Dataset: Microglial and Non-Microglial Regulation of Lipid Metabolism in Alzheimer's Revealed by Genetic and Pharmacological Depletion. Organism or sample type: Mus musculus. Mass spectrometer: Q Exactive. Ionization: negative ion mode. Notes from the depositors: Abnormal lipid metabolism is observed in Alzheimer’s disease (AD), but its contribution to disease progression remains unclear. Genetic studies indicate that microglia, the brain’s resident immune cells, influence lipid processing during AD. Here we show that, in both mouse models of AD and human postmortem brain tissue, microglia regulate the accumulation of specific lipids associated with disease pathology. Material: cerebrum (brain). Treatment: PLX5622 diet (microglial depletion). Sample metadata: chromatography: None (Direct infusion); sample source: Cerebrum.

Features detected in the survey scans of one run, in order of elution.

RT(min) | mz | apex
3.61 | 620.863 | 1.7e4
3.62 | 713.492 | 5.3e4
3.62 | 734.939 | 2.5e4
3.62 | 845.608 | 2.0e4
3.62 | 860.542 | 1.8e4
3.62 | 835.563 | 1.7e4
3.63 | 640.946 | 1.8e4
3.64 | 668.961 | 2.0e4
3.64 | 605.455 | 1.9e4
3.65 | 585.451 | 2.9e4
3.65 | 807.534 | 2.2e4
3.65 | 579.276 | 2.0e4
3.65 | 834.947 | 1.6e4
3.65 | 813.581 | 1.5e4
3.66 | 844.605 | 3.9e4
3.66 | 787.394 | 2.8e4
3.66 | 584.416 | 1.9e4
3.66 | 564.342 | 1.7e4
3.67 | 710.444 | 4.8e4
3.67 | 943.424 | 3.3e4
3.67 | 827.942 | 2.9e4
3.67 | 826.548 | 2.6e4
3.68 | 812.540 | 7.0e4
3.68 | 764.522 | 4.2e4
3.68 | 850.521 | 3.4e4
3.68 | 856.928 | 3.1e4
3.68 | 880.505 | 3.1e4
3.68 | 883.924 | 3.0e4
3.68 | 759.477 | 2.9e4
3.68 | 871.532 | 2.2e4
3.68 | 607.456 | 2.2e4
3.68 | 591.949 | 2.1e4
3.68 | 870.619 | 1.6e4
3.69 | 892.642 | 4.2e4
3.69 | 700.498 | 4.0e4
3.69 | 785.489 | 2.8e4
3.69 | 565.537 | 2.8e4
3.69 | 567.460 | 2.6e4
3.69 | 685.543 | 2.4e4
3.69 | 571.349 | 2.3e4
3.69 | 799.537 | 2.1e4
3.69 | 976.926 | 2.1e4
3.69 | 599.362 | 1.9e4
3.69 | 550.518 | 1.8e4
3.70 | 867.929 | 2.6e4
3.72 | 939.091 | 2.7e4
3.72 | 983.916 | 2.6e4
3.72 | 639.460 | 2.3e4
3.72 | 627.450 | 1.6e4
3.73 | 746.970 | 2.7e4
3.73 | 797.514 | 1.5e4
3.76 | 834.559 | 6.2e4
3.76 | 807.498 | 6.1e4
3.76 | 861.231 | 4.7e4
3.76 | 678.402 | 4.4e4
3.76 | 818.839 | 4.4e4
3.76 | 976.421 | 4.0e4
3.76 | 809.431 | 3.3e4
3.76 | 676.441 | 3.1e4
3.76 | 776.506 | 3.0e4
3.76 | 787.566 | 2.9e4
3.76 | 573.329 | 2.9e4
3.76 | 796.986 | 2.8e4
3.76 | 785.992 | 2.5e4
3.76 | 641.946 | 2.5e4
3.76 | 902.932 | 2.4e4
3.76 | 657.484 | 2.2e4
3.76 | 571.288 | 2.1e4
3.77 | 717.938 | 4.7e4
3.77 | 860.542 | 3.3e4
3.77 | 623.466 | 3.0e4
3.77 | 604.313 | 3.0e4
3.77 | 567.272 | 2.9e4
3.77 | 675.485 | 2.7e4
3.77 | 741.940 | 2.7e4
3.77 | 733.483 | 2.6e4
3.77 | 608.283 | 2.4e4
3.77 | 842.503 | 2.3e4
3.77 | 721.861 | 2.0e4
3.79 | 804.952 | 1.7e4
3.79 | 710.468 | 3.8e4
3.79 | 822.525 | 3.4e4
3.79 | 796.485 | 2.7e4
3.79 | 711.366 | 2.2e4
3.82 | 759.977 | 5.9e4
3.82 | 587.318 | 5.6e4
3.82 | 730.546 | 3.7e4
3.82 | 712.986 | 3.4e4
3.82 | 587.502 | 2.9e4
3.82 | 870.620 | 2.6e4
3.83 | 560.453 | 6.5e4
3.83 | 821.544 | 4.7e4
3.83 | 658.937 | 3.1e4
3.83 | 671.463 | 2.6e4
3.83 | 722.339 | 2.5e4
3.83 | 995.124 | 2.0e4
3.84 | 796.510 | 5.1e4
3.84 | 942.419 | 3.0e4
3.84 | 765.524 | 2.4e4
3.85 | 793.435 | 5.6e4
3.85 | 665.438 | 5.2e4
3.85 | 850.928 | 5.0e4
3.85 | 876.621 | 4.9e4
3.85 | 700.525 | 4.0e4
3.85 | 846.525 | 3.9e4
3.85 | 862.554 | 3.9e4
3.85 | 557.334 | 3.8e4
3.85 | 833.927 | 3.8e4
3.85 | 573.450 | 3.3e4
3.85 | 783.499 | 2.9e4
3.85 | 710.372 | 2.7e4
3.85 | 685.515 | 2.7e4
3.85 | 734.939 | 2.6e4
3.85 | 580.269 | 2.5e4
3.85 | 990.922 | 2.4e4
3.85 | 581.456 | 1.8e4
3.86 | 860.589 | 7.3e4
3.86 | 726.943 | 7.2e4
3.86 | 758.531 | 7.1e4
3.86 | 991.914 | 7.1e4
3.86 | 794.545 | 7.0e4
3.86 | 721.499 | 7.0e4
3.86 | 806.544 | 7.0e4
3.86 | 941.918 | 6.9e4
3.86 | 710.430 | 6.9e4
3.86 | 564.534 | 6.9e4
3.86 | 772.526 | 6.8e4
3.86 | 663.422 | 6.7e4
3.86 | 581.513 | 6.5e4
3.86 | 821.854 | 6.5e4
3.86 | 734.469 | 6.5e4
3.86 | 801.403 | 6.4e4
3.86 | 732.479 | 6.4e4
3.86 | 650.401 | 6.3e4
3.86 | 941.802 | 6.3e4
3.86 | 979.130 | 6.2e4
3.86 | 583.471 | 6.2e4
3.86 | 843.432 | 6.2e4
3.86 | 743.438 | 6.2e4
3.86 | 876.427 | 6.1e4
3.86 | 767.936 | 6.1e4
3.86 | 667.942 | 6.1e4
3.86 | 784.484 | 6.0e4
3.86 | 855.498 | 5.9e4
3.86 | 557.309 | 5.9e4
3.86 | 598.359 | 5.8e4
3.86 | 917.486 | 5.8e4
3.86 | 718.464 | 5.7e4
3.86 | 684.539 | 5.7e4
3.86 | 909.423 | 5.7e4
3.86 | 974.828 | 5.5e4
3.86 | 859.931 | 5.5e4
3.86 | 891.921 | 5.4e4
3.86 | 812.578 | 5.4e4
3.86 | 983.811 | 5.3e4
3.86 | 614.462 | 5.2e4
3.86 | 559.471 | 5.2e4
3.86 | 812.443 | 5.2e4
3.86 | 782.432 | 5.1e4
3.86 | 785.551 | 5.1e4
3.86 | 854.495 | 5.1e4
3.86 | 960.932 | 5.0e4
3.86 | 973.548 | 5.0e4
3.86 | 913.528 | 5.0e4
3.86 | 713.993 | 5.0e4
3.86 | 892.616 | 5.0e4
3.86 | 580.961 | 4.9e4
3.86 | 716.521 | 4.9e4
3.86 | 660.446 | 4.9e4
3.86 | 852.573 | 4.8e4
3.86 | 703.192 | 4.7e4
3.86 | 844.605 | 4.6e4
3.86 | 970.936 | 4.5e4
3.86 | 733.413 | 4.5e4
3.86 | 742.536 | 4.5e4
3.86 | 934.941 | 4.5e4
3.86 | 789.476 | 4.5e4
3.86 | 882.847 | 4.5e4
3.86 | 722.970 | 4.5e4
3.86 | 710.970 | 4.4e4
3.86 | 771.978 | 4.3e4
3.86 | 708.934 | 4.3e4
3.86 | 650.941 | 4.3e4
3.86 | 841.499 | 4.3e4
3.86 | 818.532 | 4.3e4
3.86 | 596.469 | 4.2e4
3.86 | 997.824 | 4.0e4
3.86 | 691.943 | 4.0e4
3.86 | 607.470 | 3.9e4
3.86 | 843.592 | 3.9e4
3.86 | 647.463 | 3.8e4
3.86 | 721.462 | 3.8e4
3.86 | 683.499 | 3.7e4
3.86 | 787.566 | 3.6e4
3.86 | 739.379 | 3.5e4
3.86 | 956.921 | 3.5e4
3.86 | 787.394 | 3.4e4
3.86 | 892.530 | 3.4e4
3.86 | 720.515 | 3.3e4
3.86 | 795.514 | 3.2e4
